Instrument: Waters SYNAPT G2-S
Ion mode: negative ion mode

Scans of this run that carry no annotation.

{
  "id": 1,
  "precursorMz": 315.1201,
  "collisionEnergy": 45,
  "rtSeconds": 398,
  "productMz": [66.9043,120.0498,122.0389,143.0498,151.0396,159.0444,161.0577,162.0334,198.0466,212.0435,217.1263,232.0547,244.1121,258.0474],
  "abundance": [0.67,0.72,0.74,0.65,0.74,0.89,0.96,0.89,0.85,0.83,0.63,0.70,0.74,1.00]
}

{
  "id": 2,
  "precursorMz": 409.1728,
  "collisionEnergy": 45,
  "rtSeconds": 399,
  "productMz": [117.0343,119.0500,133.0290,134.0372,135.0389,135.0443,148.0523,161.0222,167.0346,175.0269,176.0347,179.0336,190.0493,247.1070],
  "abundance": [0.11,1.00,0.14,0.71,0.07,0.48,0.05,0.05,0.05,0.15,0.19,0.05,0.09,0.14]
}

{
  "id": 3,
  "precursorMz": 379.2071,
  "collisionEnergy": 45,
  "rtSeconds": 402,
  "productMz": [91.0212,111.0457,121.0670,133.0684,135.0472,137.0237,147.0458,150.1038,163.0385,180.0662,181.0490,207.0631,315.1964,333.2014],
  "abundance": [0.44,0.47,0.58,0.48,0.56,0.75,0.80,0.73,0.78,0.55,0.83,0.47,1.00,0.68]
}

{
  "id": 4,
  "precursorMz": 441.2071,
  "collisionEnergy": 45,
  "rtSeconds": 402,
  "productMz": [133.0289,134.0360,135.0430,135.0815,136.0483,147.0447,159.0441,161.0603,175.0244,176.0328,177.0384,205.0497,247.1052,248.1104],
  "abundance": [0.28,0.87,1.00,0.10,0.39,0.12,0.15,0.17,0.10,0.16,0.07,0.09,0.15,0.10]
}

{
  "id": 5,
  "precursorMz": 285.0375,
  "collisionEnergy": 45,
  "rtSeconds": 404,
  "productMz": [89.0390,123.0471,132.0220,133.0309,135.0108,147.0080,148.0157,149.0231,167.0502,182.0362,183.0399,198.0331,211.0361,227.0348],
  "abundance": [0.48,0.34,0.34,0.85,0.20,0.19,1.00,0.25,0.36,0.25,0.21,0.20,0.18,0.29]
}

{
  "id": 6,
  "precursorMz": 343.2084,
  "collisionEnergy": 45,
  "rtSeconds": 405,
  "productMz": [106.0420,119.0490,123.0074,123.0473,159.0562,168.0586,177.0560,182.0360,183.0784,224.0420,237.0508,239.0661,268.0697,328.0577],
  "abundance": [0.71,0.79,1.00,0.75,0.62,0.66,0.90,0.56,0.69,0.62,0.69,0.60,0.59,0.74]
}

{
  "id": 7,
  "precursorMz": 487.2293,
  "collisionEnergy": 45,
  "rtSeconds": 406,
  "productMz": [96.9603,98.9553,174.0569,216.0338,224.0442,287.1989,325.2135,361.2479,365.2842,371.0523,379.2596,411.2876,423.2652,487.2286],
  "abundance": [1.00,0.10,0.02,0.03,0.03,0.03,0.03,0.03,0.02,0.03,0.04,0.02,0.04,0.11]
}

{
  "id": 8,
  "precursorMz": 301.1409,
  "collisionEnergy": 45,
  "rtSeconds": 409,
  "productMz": [105.0344,107.0121,107.0514,109.0296,111.0821,119.0501,121.0282,122.0333,133.0282,145.0288,149.0226,194.0620,196.9009,229.0111],
  "abundance": [0.36,0.34,0.59,0.55,0.39,0.86,0.87,0.62,1.00,0.59,0.59,0.41,0.45,0.34]
}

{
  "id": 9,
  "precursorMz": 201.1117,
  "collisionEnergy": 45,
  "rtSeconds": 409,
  "productMz": [69.2000,128.0644,155.8523,174.8380],
  "abundance": [1.00,0.46,0.46,0.38]
}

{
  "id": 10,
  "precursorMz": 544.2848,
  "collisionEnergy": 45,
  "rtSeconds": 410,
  "productMz": [74.0236,79.9565,80.9653,96.9600,136.9909,154.0165,177.0170,219.0312,353.2441,382.2671,402.2940,407.2731,526.2675,544.2846],
  "abundance": [0.01,0.02,0.03,0.18,0.06,0.12,0.01,0.01,0.01,0.02,0.03,0.01,0.01,1.00]
}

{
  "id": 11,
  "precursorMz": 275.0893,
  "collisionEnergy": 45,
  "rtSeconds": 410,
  "productMz": [63.0528,121.0533,124.0125,137.0228,165.0435,167.0575,174.0315,175.0747],
  "abundance": [1.00,0.39,0.37,0.41,0.44,0.61,0.37,0.63]
}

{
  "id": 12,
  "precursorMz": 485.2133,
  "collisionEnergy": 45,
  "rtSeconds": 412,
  "productMz": [79.9572,96.9600,98.9558,343.1180,369.1314,485.2129],
  "abundance": [0.02,1.00,0.04,0.01,0.03,0.15]
}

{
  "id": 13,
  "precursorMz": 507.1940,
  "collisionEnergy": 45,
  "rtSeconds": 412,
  "productMz": [96.9601,98.9567,118.9420,341.1021,342.1050,343.1183,349.2124,409.1617,429.1273,449.1924,467.2034,469.1577,471.1758,507.1946],
  "abundance": [1.00,0.04,0.43,0.20,0.05,0.09,0.06,0.10,0.04,0.14,0.04,0.14,0.10,0.19]
}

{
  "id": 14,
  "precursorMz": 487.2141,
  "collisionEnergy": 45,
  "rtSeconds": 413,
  "productMz": [79.9567,96.9600,97.9592,98.9557,98.9636,99.0103,171.1032,172.1079,173.0975,215.1370,341.1045,371.1299,411.2837,487.2146],
  "abundance": [0.02,1.00,0.02,0.26,0.04,0.02,0.01,0.01,0.01,0.01,0.01,0.01,0.01,0.09]
}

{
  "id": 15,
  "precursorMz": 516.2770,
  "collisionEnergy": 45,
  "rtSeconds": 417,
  "productMz": [79.9579,96.9600,106.9805,124.0065,126.0037,158.0401,222.0468,239.0559,323.2303,391.2603,423.2168,425.2625,497.2667,516.2765],
  "abundance": [0.04,0.03,0.05,0.11,0.05,0.02,0.02,0.02,0.02,0.02,0.02,0.03,0.03,1.00]
}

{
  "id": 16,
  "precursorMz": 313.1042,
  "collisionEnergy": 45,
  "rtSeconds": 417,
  "productMz": [119.0500,129.0351,130.0436,135.0101,141.0340,145.0282,146.0344,159.0246,183.0095,183.0454,211.0363,211.0423,227.0336,249.8962],
  "abundance": [0.27,0.21,0.26,0.32,0.23,0.72,0.32,0.41,0.21,1.00,0.42,0.56,0.42,0.26]
}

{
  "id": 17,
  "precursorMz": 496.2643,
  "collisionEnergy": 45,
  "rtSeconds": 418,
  "productMz": [79.9568,80.9644,106.9805,121.0659,124.0077,149.0226,193.0486,203.0338,243.1143,341.1516,363.2129,454.1824,480.2694,496.2656],
  "abundance": [0.34,0.12,0.44,0.09,0.69,0.09,0.07,0.07,0.07,0.07,0.11,0.08,0.10,1.00]
}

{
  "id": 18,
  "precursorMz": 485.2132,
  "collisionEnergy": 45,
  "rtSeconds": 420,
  "productMz": [79.9575,96.9600,98.9558,485.2128],
  "abundance": [0.02,1.00,0.04,0.06]
}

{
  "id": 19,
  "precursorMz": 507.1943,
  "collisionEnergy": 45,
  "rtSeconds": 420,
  "productMz": [79.9570,96.9599,98.9556,118.9415,324.0225,341.1022,351.2293,375.0460,403.0420,415.0387,431.0337,471.1742,489.1858,507.1949],
  "abundance": [0.05,1.00,0.05,0.32,0.05,0.05,0.13,0.06,0.06,0.04,0.06,0.09,0.05,0.12]
}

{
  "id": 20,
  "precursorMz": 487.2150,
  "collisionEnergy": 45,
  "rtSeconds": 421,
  "productMz": [79.9571,81.9535,96.9599,97.9593,98.9557,149.0232,151.0040,191.0366,300.0280,301.0307,302.0350],
  "abundance": [0.02,0.02,1.00,0.03,0.32,0.03,0.01,0.02,0.01,0.03,0.01]
}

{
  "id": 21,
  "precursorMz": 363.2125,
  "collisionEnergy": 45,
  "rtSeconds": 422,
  "productMz": [109.0650,111.0448,125.0584,135.0435,175.1115,181.0517,191.1074,193.0881,193.1225,194.1233,207.0659,273.1841,281.1528,283.1660],
  "abundance": [1.00,0.31,0.14,0.10,0.13,0.16,0.31,0.11,0.96,0.11,0.11,0.12,0.14,0.11]
}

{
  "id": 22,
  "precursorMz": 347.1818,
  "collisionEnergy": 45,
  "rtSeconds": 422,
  "productMz": [115.0547,117.0353,118.0406,124.0159,125.0601,131.0505,133.0656,135.0453,149.0602,191.0707,193.0871,215.1067,219.1017,233.1127],
  "abundance": [0.24,0.13,0.11,0.11,1.00,0.31,0.22,0.12,0.37,0.20,0.18,0.11,0.15,0.22]
}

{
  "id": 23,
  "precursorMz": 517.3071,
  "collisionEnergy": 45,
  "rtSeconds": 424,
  "productMz": [96.9605,184.9915,271.0562,375.2617,379.2612,379.2874,389.2800,391.2937,395.2544,395.2903,407.2834,425.2655,426.2629,441.2961],
  "abundance": [1.00,0.18,0.15,0.17,0.35,0.16,0.34,0.33,0.16,0.24,0.23,0.29,0.19,0.22]
}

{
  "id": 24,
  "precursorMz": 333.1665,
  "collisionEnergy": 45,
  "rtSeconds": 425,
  "productMz": [78.0111,91.0191,103.0552,109.0312,111.0453,131.0499,132.0251,135.0446,149.0586,151.0370,151.0421,165.0552,179.0720,188.0483],
  "abundance": [0.07,0.18,0.11,0.09,1.00,0.29,0.07,0.10,0.14,0.08,0.11,0.12,0.07,0.07]
}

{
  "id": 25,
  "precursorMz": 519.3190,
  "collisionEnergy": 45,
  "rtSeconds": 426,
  "productMz": [96.9601,127.9191,148.0296,164.0480,184.0764,188.1274,316.0360,319.1143,382.1644,385.2688,413.1313,424.2435,487.1498,519.3254],
  "abundance": [1.00,0.23,0.21,0.24,0.19,0.33,0.19,0.24,0.26,0.28,0.23,0.23,0.21,0.23]
}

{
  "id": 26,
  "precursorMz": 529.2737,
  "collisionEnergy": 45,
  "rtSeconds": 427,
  "productMz": [79.9569,96.9600,98.9561,369.1320,487.2292,529.2744],
  "abundance": [0.03,1.00,0.05,0.02,0.21,0.57]
}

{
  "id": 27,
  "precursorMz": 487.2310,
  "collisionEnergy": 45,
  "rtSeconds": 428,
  "productMz": [79.9572,96.9601,97.0009,98.9559,487.2285],
  "abundance": [0.02,1.00,0.01,0.03,0.15]
}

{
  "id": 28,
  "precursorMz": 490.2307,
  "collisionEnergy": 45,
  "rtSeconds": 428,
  "productMz": [79.9569,81.9531,96.9600,97.9597,98.9558,98.9638,100.9601,490.2307],
  "abundance": [0.04,0.04,0.64,0.03,1.00,0.19,0.02,0.10]
}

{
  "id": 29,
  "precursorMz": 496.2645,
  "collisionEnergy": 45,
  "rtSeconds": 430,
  "productMz": [79.9578,80.9644,96.9598,106.9817,123.0325,124.0067,135.0823,153.0934,181.0497,277.1120,353.2440,394.2653,412.2837,496.2647],
  "abundance": [0.05,0.02,0.05,0.06,0.01,0.09,0.02,0.01,0.02,0.01,0.02,0.02,0.01,1.00]
}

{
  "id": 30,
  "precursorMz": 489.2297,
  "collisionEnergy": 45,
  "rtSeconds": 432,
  "productMz": [79.9570,96.9598,97.9594,98.9558,98.9641,373.1492,489.2272],
  "abundance": [0.04,1.00,0.05,0.35,0.05,0.01,0.15]
}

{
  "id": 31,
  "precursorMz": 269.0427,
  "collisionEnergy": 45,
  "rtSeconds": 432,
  "productMz": [89.0395,104.0272,107.0142,117.0343,118.0377,128.0264,131.0491,132.0209,133.0286,134.0370,135.0431,141.0337,154.0421,159.0438],
  "abundance": [0.05,0.08,0.05,1.00,0.10,0.04,0.05,0.71,0.39,0.36,0.20,0.06,0.07,0.05]
}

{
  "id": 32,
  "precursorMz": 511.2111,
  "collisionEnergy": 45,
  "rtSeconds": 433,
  "productMz": [96.9603,98.9557,118.9415,120.9372,124.0064,171.1474,193.1309,394.1705,434.1619,474.1898,475.1944,492.2019,493.2015,511.2145],
  "abundance": [0.85,0.21,1.00,0.25,0.07,0.06,0.07,0.07,0.26,0.19,0.12,0.25,0.19,0.07]
}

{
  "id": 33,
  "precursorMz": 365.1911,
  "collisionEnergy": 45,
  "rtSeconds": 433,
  "productMz": [110.0686,111.0454,113.0557,132.0223,133.0293,139.0648,144.0440,148.0143,161.0256,179.0690,181.0517,205.0503,291.0585,299.2018],
  "abundance": [0.42,1.00,0.34,0.30,0.31,0.42,0.37,0.36,0.42,0.55,0.70,0.53,0.30,0.69]
}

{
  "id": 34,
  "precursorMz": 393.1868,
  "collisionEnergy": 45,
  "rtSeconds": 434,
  "productMz": [89.0402,123.0815,124.0162,125.0603,133.0283,149.0606,153.0190,163.0372,177.0553,179.0319,195.0657,205.0866,207.0657,239.0341],
  "abundance": [0.26,0.26,0.35,1.00,0.36,0.47,0.36,0.34,0.24,0.25,0.65,0.26,0.60,0.32]
}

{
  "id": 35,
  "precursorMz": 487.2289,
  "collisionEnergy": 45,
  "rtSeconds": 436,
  "productMz": [79.9577,96.9601,98.9562,371.1486,379.2612,413.2996,425.3000,487.2299],
  "abundance": [0.03,1.00,0.04,0.01,0.01,0.04,0.01,0.18]
}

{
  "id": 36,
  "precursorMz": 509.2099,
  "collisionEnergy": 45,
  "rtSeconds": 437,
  "productMz": [79.9572,95.9520,96.9601,98.9565,118.9419,120.9379,130.0875,343.1203,353.2447,433.1630,454.7757,473.1905,491.2018,509.2092],
  "abundance": [0.03,0.07,1.00,0.03,0.92,0.05,0.03,0.03,0.04,0.04,0.03,0.04,0.06,0.25]
}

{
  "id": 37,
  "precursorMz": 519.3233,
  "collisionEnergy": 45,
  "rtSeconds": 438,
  "productMz": [96.9608,109.0661,118.9429,143.1178,151.0009,163.0754,218.0694,375.2688,377.2837,379.2897,454.7746,471.3052,477.2200,486.8026],
  "abundance": [0.79,0.44,0.61,0.57,0.59,0.41,0.43,0.46,1.00,0.94,0.43,0.55,0.50,0.41]
}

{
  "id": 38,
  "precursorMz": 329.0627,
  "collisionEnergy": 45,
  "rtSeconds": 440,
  "productMz": [107.0141,117.0328,133.0307,151.0031,161.0244,171.0446,183.0429,199.0393,201.0195,215.0344,243.0241,243.0294,271.0209,272.0261],
  "abundance": [0.43,0.21,0.31,0.64,0.56,0.36,0.21,0.32,0.78,1.00,0.25,0.36,0.88,0.22]
}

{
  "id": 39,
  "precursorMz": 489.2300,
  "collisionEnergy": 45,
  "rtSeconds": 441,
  "productMz": [79.9562,96.9603,97.0694,97.9593,98.9557,123.0849,149.0621,171.1058,207.0676,327.2286,381.2776,393.2354,413.2920,489.2291],
  "abundance": [0.02,1.00,0.02,0.05,0.38,0.02,0.02,0.02,0.02,0.02,0.02,0.02,0.02,0.13]
}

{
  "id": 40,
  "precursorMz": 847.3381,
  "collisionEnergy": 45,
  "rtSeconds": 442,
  "productMz": [119.0512,134.0364,149.0602,259.1074,282.0855,297.1127,379.1236,394.1482,395.1494,498.2696,498.2817,509.2026,509.2122,510.2152],
  "abundance": [0.48,1.00,0.20,0.25,0.24,0.23,0.18,0.60,0.20,0.25,0.64,0.21,0.22,0.19]
}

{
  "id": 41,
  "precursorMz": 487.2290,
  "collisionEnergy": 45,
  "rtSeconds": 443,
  "productMz": [79.9572,96.9601,97.9591,98.9554,371.1480,487.2284],
  "abundance": [0.03,1.00,0.01,0.04,0.01,0.19]
}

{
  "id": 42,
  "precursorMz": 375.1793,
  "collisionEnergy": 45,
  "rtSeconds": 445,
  "productMz": [79.9560,109.0643,117.0341,123.0821,125.0582,132.9975,146.0350,146.9614,149.0598,151.0752,151.1114,179.0668,181.0507,187.0740],
  "abundance": [0.99,0.65,0.67,0.67,0.65,1.00,0.82,0.64,0.86,0.92,0.63,0.66,0.63,0.73]
}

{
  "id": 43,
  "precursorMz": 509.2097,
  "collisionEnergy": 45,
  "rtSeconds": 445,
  "productMz": [79.9567,95.9501,96.9599,98.9556,118.9421,196.9053,222.0665,272.0291,343.1167,353.2426,454.7737,491.1993,492.2053,509.2103],
  "abundance": [0.02,0.03,1.00,0.08,0.78,0.02,0.02,0.02,0.04,0.04,0.03,0.05,0.04,0.21]
}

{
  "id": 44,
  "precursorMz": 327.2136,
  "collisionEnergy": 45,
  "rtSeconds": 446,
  "productMz": [119.0495,120.0530,135.0075,161.0236,163.0025,170.0046,183.0110,184.0134,185.0192,203.0356,204.0441,215.0249,253.0872,286.1660],
  "abundance": [0.33,0.07,0.05,0.05,0.08,0.15,1.00,0.10,0.05,0.07,0.05,0.06,0.05,0.05]
}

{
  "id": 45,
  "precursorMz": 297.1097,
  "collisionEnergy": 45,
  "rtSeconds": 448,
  "productMz": [106.0417,107.0496,119.0502,131.0447,131.0492,143.0481,144.0509,145.0643,147.0454,197.0243,198.0620,238.0159,253.0045,258.8717],
  "abundance": [1.00,0.74,0.43,0.15,0.20,0.56,0.15,0.17,0.16,0.43,0.23,0.18,0.21,0.13]
}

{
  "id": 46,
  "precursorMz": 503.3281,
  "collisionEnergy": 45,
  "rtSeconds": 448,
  "productMz": [85.9747,96.9609,323.2343,329.1928,351.2592,360.2720,363.2639,409.3066,427.2761,440.2834,440.3216,441.2877,485.3254,503.3220],
  "abundance": [0.51,0.95,0.46,0.55,0.48,0.40,0.88,0.49,0.44,0.89,0.44,0.42,1.00,0.64]
}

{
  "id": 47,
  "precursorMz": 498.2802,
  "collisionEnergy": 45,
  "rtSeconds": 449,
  "productMz": [96.9603,106.9805,124.0070,355.2584,379.2578,411.2849,423.2814,425.2972,439.2765,455.3108,457.3243,458.3245,483.3036,498.2802],
  "abundance": [0.08,0.06,0.09,0.06,0.04,0.06,0.06,0.05,0.05,0.08,0.13,0.04,0.10,1.00]
}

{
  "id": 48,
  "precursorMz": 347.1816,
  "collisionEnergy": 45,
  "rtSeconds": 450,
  "productMz": [78.0099,79.0197,111.0451,123.0088,125.0607,126.0628,135.0079,135.0460,137.0230,151.0021,159.0448,163.0031,165.0534,193.0503],
  "abundance": [0.30,0.16,0.19,0.28,1.00,0.21,0.15,0.15,0.16,0.21,0.23,0.51,0.27,0.46]
}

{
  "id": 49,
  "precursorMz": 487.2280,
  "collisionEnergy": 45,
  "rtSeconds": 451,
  "productMz": [79.9576,96.9599,98.9556,339.2285,365.2769,371.1465,378.2817,425.2967,441.2965,469.2869,487.2285],
  "abundance": [0.02,1.00,0.04,0.02,0.01,0.02,0.01,0.01,0.01,0.02,0.15]
}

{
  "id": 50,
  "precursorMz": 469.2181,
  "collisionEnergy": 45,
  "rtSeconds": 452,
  "productMz": [79.9576,96.9599,98.9555,98.9646,327.1244,353.1387,469.2171],
  "abundance": [0.03,1.00,0.03,0.01,0.01,0.02,0.10]
}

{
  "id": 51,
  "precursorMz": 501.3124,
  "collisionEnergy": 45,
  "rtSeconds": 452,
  "productMz": [160.0479,348.2394,379.2556,393.2713,394.2761,395.2894,396.2915,397.2889,397.2977,407.2849,408.2945,409.2683,411.2867,439.2770],
  "abundance": [0.07,0.12,0.16,0.08,0.14,0.09,1.00,0.16,0.14,0.08,0.18,0.16,0.07,0.15]
}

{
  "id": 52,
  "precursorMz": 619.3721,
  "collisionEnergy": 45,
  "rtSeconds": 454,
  "productMz": [152.9940,255.0258,424.8268,425.3030,430.1227,443.3096,458.3300,485.2794,487.2955,489.3496,496.2535,496.2655,497.2666,558.7961],
  "abundance": [0.17,0.12,0.14,0.22,0.18,0.13,0.15,0.35,0.34,0.84,0.22,1.00,0.48,0.14]
}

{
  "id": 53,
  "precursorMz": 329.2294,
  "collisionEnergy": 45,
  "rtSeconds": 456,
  "productMz": [82.0916,83.1198,91.0170,121.0296,121.1021,134.0623,139.1109,139.1210,144.0548,162.0194,163.0032,168.1360,171.0445,185.0226],
  "abundance": [0.32,0.62,0.32,0.59,0.35,0.35,0.42,0.38,0.36,0.57,1.00,0.38,0.51,0.34]
}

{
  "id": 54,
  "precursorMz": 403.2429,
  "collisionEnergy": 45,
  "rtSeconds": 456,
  "productMz": [119.0396,123.0819,169.0681,183.0517,205.0119,215.1431,229.1591,231.0669,233.1509,233.1888,246.1105,253.1563,326.2054,327.0747],
  "abundance": [0.44,0.57,0.41,0.43,0.47,0.68,0.46,0.42,0.40,1.00,0.47,0.52,0.40,0.41]
}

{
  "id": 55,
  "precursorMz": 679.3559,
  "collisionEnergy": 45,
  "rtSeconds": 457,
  "productMz": [165.1287,171.1026,193.0841,211.1333,221.1134,229.1419,231.0990,233.1138,234.1186,249.1086,251.1268,329.2291,329.2364,330.2319],
  "abundance": [0.04,0.15,0.18,0.21,0.12,0.22,0.16,1.00,0.12,0.19,0.09,0.25,0.07,0.04]
}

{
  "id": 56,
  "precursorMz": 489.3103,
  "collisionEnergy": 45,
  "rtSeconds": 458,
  "productMz": [96.9600,98.9558,312.2369,339.2300,377.2784,378.2806,393.2719,409.2685,410.2712,411.2774,425.3007,426.3035,427.3059,489.3136],
  "abundance": [0.70,0.18,0.14,0.11,0.12,0.11,0.10,0.10,0.25,0.10,0.18,1.00,0.32,0.28]
}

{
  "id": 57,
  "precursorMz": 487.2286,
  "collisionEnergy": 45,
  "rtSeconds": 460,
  "productMz": [79.9573,96.9602,98.9557,363.2291,375.2298,379.2582,395.2538,397.2676,409.2691,410.2726,413.3029,425.2992,426.3037,487.2292],
  "abundance": [0.04,1.00,0.05,0.04,0.04,0.04,0.03,0.03,0.13,0.05,0.04,0.47,0.15,0.20]
}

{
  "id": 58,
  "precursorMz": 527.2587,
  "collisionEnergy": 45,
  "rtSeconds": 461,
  "productMz": [79.9567,96.9599,98.9562,162.0571,164.0469,184.1411,219.0677,237.1308,271.7975,287.1309,369.1356,447.3044,448.3076,527.2579],
  "abundance": [0.05,1.00,0.04,0.03,0.03,0.03,0.03,0.03,0.04,0.03,0.03,0.21,0.09,0.33]
}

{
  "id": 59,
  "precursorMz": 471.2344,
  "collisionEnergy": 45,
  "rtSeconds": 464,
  "productMz": [79.9572,96.9600,98.9558,355.1524,471.2336],
  "abundance": [0.03,1.00,0.04,0.02,0.14]
}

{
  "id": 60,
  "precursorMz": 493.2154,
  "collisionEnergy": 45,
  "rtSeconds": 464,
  "productMz": [79.9588,96.9600,98.9564,118.9422,120.0578,124.0083,134.0465,162.0660,163.0781,197.0568,221.0758,245.0760,256.0353,493.2162],
  "abundance": [0.04,1.00,0.06,0.05,0.02,0.05,0.04,0.02,0.02,0.02,0.03,0.02,0.02,0.12]
}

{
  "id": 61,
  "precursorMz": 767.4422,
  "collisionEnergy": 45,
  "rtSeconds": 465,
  "productMz": [113.0718,195.0645,233.1166,253.1397,255.1224,255.1620,265.1411,269.1385,361.1870,368.2097,379.2069,473.3550,474.3604,493.2076],
  "abundance": [0.30,0.35,0.39,0.48,0.31,0.46,0.30,0.35,0.29,0.30,0.46,1.00,0.48,0.42]
}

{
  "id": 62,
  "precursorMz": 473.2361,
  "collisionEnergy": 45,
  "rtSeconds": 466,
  "productMz": [96.9605,97.9587,98.9562,265.1732,357.2414,371.2521,375.2499,387.2500,405.2582,406.2628,407.2727,408.2836,455.3030,455.3110],
  "abundance": [1.00,0.09,0.23,0.09,0.11,0.09,0.17,0.29,0.60,0.12,0.25,0.17,0.09,0.26]
}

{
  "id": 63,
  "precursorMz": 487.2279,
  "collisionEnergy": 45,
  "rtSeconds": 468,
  "productMz": [83.0502,96.9599,347.2328,359.2331,363.2648,375.2647,377.2429,377.2788,389.2795,393.2744,394.2782,425.3010,443.3080,487.2292],
  "abundance": [0.11,1.00,0.20,0.16,0.20,0.12,0.34,0.12,0.16,0.38,0.10,0.14,0.10,0.22]
}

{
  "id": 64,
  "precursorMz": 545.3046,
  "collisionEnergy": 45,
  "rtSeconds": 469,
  "productMz": [79.9566,96.9600,98.9558,151.1108,281.0435,293.2080,345.1698,363.2653,393.2729,408.2805,411.2863,496.2834,527.2978,545.3051],
  "abundance": [0.02,0.08,0.01,0.01,0.01,0.01,0.01,0.01,0.01,0.02,0.01,0.01,0.03,1.00]
}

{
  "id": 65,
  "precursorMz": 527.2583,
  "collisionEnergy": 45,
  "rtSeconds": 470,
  "productMz": [96.9600,98.9549,383.2829,401.2998,420.3141,447.2997,447.3095,448.3087,449.3188,450.3228,467.2699,481.2545,485.2836,527.2569],
  "abundance": [1.00,0.02,0.03,0.04,0.03,0.04,0.04,0.02,0.19,0.02,0.03,0.05,0.02,0.08]
}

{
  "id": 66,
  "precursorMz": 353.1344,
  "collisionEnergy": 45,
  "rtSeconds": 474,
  "productMz": [96.9593,103.0177,111.0446,119.0519,122.0763,131.0132,161.0255,165.9796,175.1150,183.0096,201.0478,207.0482,211.0400,322.9913],
  "abundance": [0.50,0.37,0.32,1.00,0.32,0.31,0.48,0.30,0.32,0.55,0.36,0.40,0.37,0.36]
}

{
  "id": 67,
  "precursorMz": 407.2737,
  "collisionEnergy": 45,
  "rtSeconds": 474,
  "productMz": [124.9029,173.0593,192.1118,197.0598,215.1061,231.1121,298.1928,308.2064,370.2068,377.9751,386.2365,387.2375,388.2475,407.2767],
  "abundance": [0.61,0.61,0.43,0.72,0.57,0.64,0.63,0.42,0.53,0.43,1.00,1.00,0.75,0.68]
}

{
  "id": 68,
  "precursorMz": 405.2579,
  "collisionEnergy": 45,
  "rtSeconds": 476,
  "productMz": [93.0335,117.0357,123.0793,134.0322,169.0348,247.2057,271.2006,286.0678,323.2388,352.0990,385.2263,385.2371,405.2558,405.2635],
  "abundance": [0.84,0.63,0.66,1.00,0.59,0.85,0.68,0.59,0.66,0.70,0.88,0.77,0.76,0.70]
}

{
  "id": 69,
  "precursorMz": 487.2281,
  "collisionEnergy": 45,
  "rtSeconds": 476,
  "productMz": [79.9569,96.9599,98.9560,157.0878,311.2326,349.2442,359.2345,377.2783,389.2786,391.2922,393.2765,423.3216,469.3248,487.2279],
  "abundance": [0.05,1.00,0.04,0.02,0.02,0.02,0.02,0.02,0.03,0.02,0.02,0.02,0.02,0.20]
}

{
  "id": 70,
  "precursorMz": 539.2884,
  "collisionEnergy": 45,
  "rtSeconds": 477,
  "productMz": [96.9600,124.0079,311.2355,323.2295,339.2291,369.2374,371.1460,377.2790,379.2581,411.2829,425.2984,427.3136,471.3021,497.2855],
  "abundance": [1.00,0.16,0.23,0.14,0.28,0.15,0.15,0.38,0.19,0.56,0.37,0.64,0.69,0.48]
}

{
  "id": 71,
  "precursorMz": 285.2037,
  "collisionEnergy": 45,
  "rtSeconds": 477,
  "productMz": [115.0173,117.0674,119.0854,133.0311,139.0523,145.0636,198.9860,226.0916,252.0476],
  "abundance": [0.32,0.30,0.49,1.00,0.68,0.77,0.38,0.36,0.60]
}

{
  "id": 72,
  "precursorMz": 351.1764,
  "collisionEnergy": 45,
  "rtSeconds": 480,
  "productMz": [78.0113,106.0069,117.0371,119.0483,145.0649,151.0038,159.0450,163.0341,171.0466,173.0275,183.0110,193.0488,253.0474,283.7233],
  "abundance": [0.11,0.14,0.12,0.57,0.12,0.15,0.14,0.21,0.09,0.10,1.00,0.18,0.10,0.13]
}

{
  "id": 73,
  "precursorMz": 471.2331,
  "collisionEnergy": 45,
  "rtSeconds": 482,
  "productMz": [96.9603,297.2202,309.2195,323.2322,327.2287,328.2333,343.2579,377.2424,385.2324,387.2471,393.2752,409.2670,411.2827,425.3021],
  "abundance": [1.00,0.19,0.33,0.26,0.66,0.24,0.23,0.22,0.47,0.20,0.26,0.21,0.32,0.19]
}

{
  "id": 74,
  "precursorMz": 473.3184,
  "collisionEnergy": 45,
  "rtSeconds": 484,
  "productMz": [309.2189,311.2340,312.2382,323.2343,324.2375,327.2282,341.2441,379.2577,385.2320,395.2888,407.2890,411.2841,423.2838,473.3190],
  "abundance": [0.12,0.98,0.26,0.52,0.17,0.20,0.15,0.14,0.14,0.23,0.20,0.23,0.13,1.00]
}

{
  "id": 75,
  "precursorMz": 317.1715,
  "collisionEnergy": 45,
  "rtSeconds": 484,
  "productMz": [65.0031,105.0708,111.0450,112.0496,117.0348,118.0415,131.0507,133.0659,135.0441,149.0606,165.0546,179.0706,205.0849,219.1010],
  "abundance": [0.07,0.10,1.00,0.09,0.21,0.16,0.18,0.45,0.08,0.11,0.08,0.08,0.29,0.19]
}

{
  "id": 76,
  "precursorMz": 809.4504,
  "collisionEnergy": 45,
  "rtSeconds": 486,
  "productMz": [101.0237,113.0237,152.9958,241.0105,259.0198,283.2615,299.0522,305.2475,317.1708,405.2564,473.3554,474.3586,605.3928,606.3946],
  "abundance": [0.17,0.12,0.22,0.24,0.20,0.83,0.13,0.11,0.26,0.15,1.00,0.34,0.75,0.17]
}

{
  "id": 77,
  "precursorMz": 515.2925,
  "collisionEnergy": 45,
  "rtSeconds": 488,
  "productMz": [79.9571,96.9602,98.9560,377.2779,381.2761,389.2774,391.2910,411.2856,425.2655,427.3171,437.2627,471.2989,473.3191,515.2952],
  "abundance": [0.06,1.00,0.05,0.04,0.05,0.05,0.05,0.07,0.05,0.09,0.05,0.10,0.45,0.66]
}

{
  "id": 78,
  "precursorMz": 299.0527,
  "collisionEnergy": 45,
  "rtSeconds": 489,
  "productMz": [80.1066,96.9610,114.0483,132.0640,134.0248,139.0558,163.0242,163.0317,171.0430,174.0550,192.1141,227.0354,273.1180,285.0856],
  "abundance": [0.29,0.52,0.82,0.76,0.30,0.71,0.40,1.00,0.50,0.62,0.47,0.29,0.35,0.50]
}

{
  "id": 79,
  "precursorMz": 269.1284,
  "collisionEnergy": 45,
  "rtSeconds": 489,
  "productMz": [124.0164,143.0543,189.1208,196.0551,205.1638,213.0196,242.0597],
  "abundance": [0.90,0.52,0.79,1.00,0.93,0.52,1.00]
}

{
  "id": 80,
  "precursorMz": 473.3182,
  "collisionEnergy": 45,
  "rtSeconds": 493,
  "productMz": [96.9607,193.1587,305.1365,341.2470,357.2373,369.2355,375.2475,377.2379,377.2832,393.2747,405.2588,411.2812,471.3000,473.3167],
  "abundance": [0.30,0.36,0.29,0.46,0.31,0.40,0.76,0.29,0.34,0.29,0.66,1.00,0.34,0.42]
}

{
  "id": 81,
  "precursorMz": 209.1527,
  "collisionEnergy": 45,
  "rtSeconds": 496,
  "productMz": [53.9248,96.9377,135.2328,159.2878,163.7103],
  "abundance": [0.29,0.33,0.37,0.29,1.00]
}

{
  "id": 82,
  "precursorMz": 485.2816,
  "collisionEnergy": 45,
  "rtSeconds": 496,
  "productMz": [96.9597,311.2331,377.2417,379.2582,393.2740,395.2526,395.2859,409.2686,409.3025,411.2830,412.2878,423.2827,424.2858,455.3077],
  "abundance": [0.39,0.15,0.16,0.21,0.24,0.14,0.14,0.17,0.19,1.00,0.25,0.50,0.20,0.29]
}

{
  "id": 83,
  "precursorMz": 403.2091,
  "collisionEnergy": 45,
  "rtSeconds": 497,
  "productMz": [79.9569,95.0508,132.9954,195.1734,205.1602,215.1430,231.1725,245.1875,257.1894,271.1999,287.1973,287.2038,289.2121,325.2543],
  "abundance": [0.33,0.12,0.34,0.14,0.11,0.23,0.10,0.14,0.10,0.27,0.37,0.11,1.00,0.15]
}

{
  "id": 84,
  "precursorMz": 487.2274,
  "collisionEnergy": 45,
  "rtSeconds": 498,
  "productMz": [96.9601,325.2505,365.2410,367.2584,379.2587,381.2722,394.2760,395.2886,396.2913,407.2876,410.3049,412.2869,425.2990,487.2262],
  "abundance": [1.00,0.07,0.11,0.06,0.19,0.10,0.07,0.65,0.23,0.17,0.07,0.13,0.11,0.15]
}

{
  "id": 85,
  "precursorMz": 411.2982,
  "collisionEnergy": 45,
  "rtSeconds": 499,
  "productMz": [218.1614,271.2030,272.2095,287.1985,288.2042,289.2123,290.2203,291.2257,326.2505,328.2670,344.2625,346.2750,347.2827,411.2996],
  "abundance": [0.23,0.30,0.36,0.31,0.39,0.28,1.00,0.75,0.23,0.30,0.26,0.23,0.42,0.23]
}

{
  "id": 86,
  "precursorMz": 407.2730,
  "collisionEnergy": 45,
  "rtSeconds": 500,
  "productMz": [125.0608,232.0967,233.1911,249.1794,271.2008,287.1990,289.2103,313.2451,325.2497,330.2475,341.2521,345.2700,346.2760,391.2586],
  "abundance": [0.39,0.34,0.79,0.41,0.71,0.56,1.00,0.34,0.35,0.30,0.34,0.32,0.31,0.59]
}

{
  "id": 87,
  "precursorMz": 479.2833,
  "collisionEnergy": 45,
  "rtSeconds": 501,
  "productMz": [81.0380,111.0441,148.0519,152.9948,163.0759,177.0158,195.0639,207.0654,218.0870,231.0655,255.2290,263.1232,411.2987,419.7037],
  "abundance": [0.28,1.00,0.36,0.47,0.33,0.38,0.50,0.44,0.31,0.34,1.00,0.35,0.50,0.27]
}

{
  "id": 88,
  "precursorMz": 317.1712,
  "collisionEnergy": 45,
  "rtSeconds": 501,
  "productMz": [97.0297,105.0707,111.0456,117.0326,118.0408,119.0494,131.0502,133.0655,149.0602,157.0979,162.0324,179.0709,205.0866,219.1030],
  "abundance": [0.08,0.17,1.00,0.23,0.19,0.09,0.25,0.43,0.17,0.08,0.08,0.15,0.27,0.23]
}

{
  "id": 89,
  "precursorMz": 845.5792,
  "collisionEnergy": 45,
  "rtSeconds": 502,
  "productMz": [109.0274,152.9957,160.0804,255.2303,279.2323,281.2469,283.2593,298.1384,317.1711,331.1876,395.3023,493.2594,705.2982,814.7395],
  "abundance": [0.38,0.39,0.39,0.71,0.47,0.49,1.00,0.39,0.73,0.54,0.88,0.63,0.42,0.71]
}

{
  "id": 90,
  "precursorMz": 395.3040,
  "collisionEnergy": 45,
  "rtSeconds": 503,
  "productMz": [109.0640,111.0085,122.9856,125.0601,161.0572,169.1628,177.0529,178.0543,191.1440,274.2251,359.2814,377.2917,393.2861,395.3046],
  "abundance": [0.03,0.03,0.03,0.07,0.03,0.03,0.03,0.03,0.05,0.04,0.03,0.04,0.03,1.00]
}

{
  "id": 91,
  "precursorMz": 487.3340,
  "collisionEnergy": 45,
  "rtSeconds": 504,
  "productMz": [96.9600,361.2474,377.2802,378.2823,385.2672,389.2801,393.2769,395.3021,409.2648,425.2995,426.3032,441.3299,485.3153,487.3342],
  "abundance": [0.77,0.13,0.21,0.09,0.14,0.12,0.12,0.25,0.09,0.49,0.19,0.21,0.32,1.00]
}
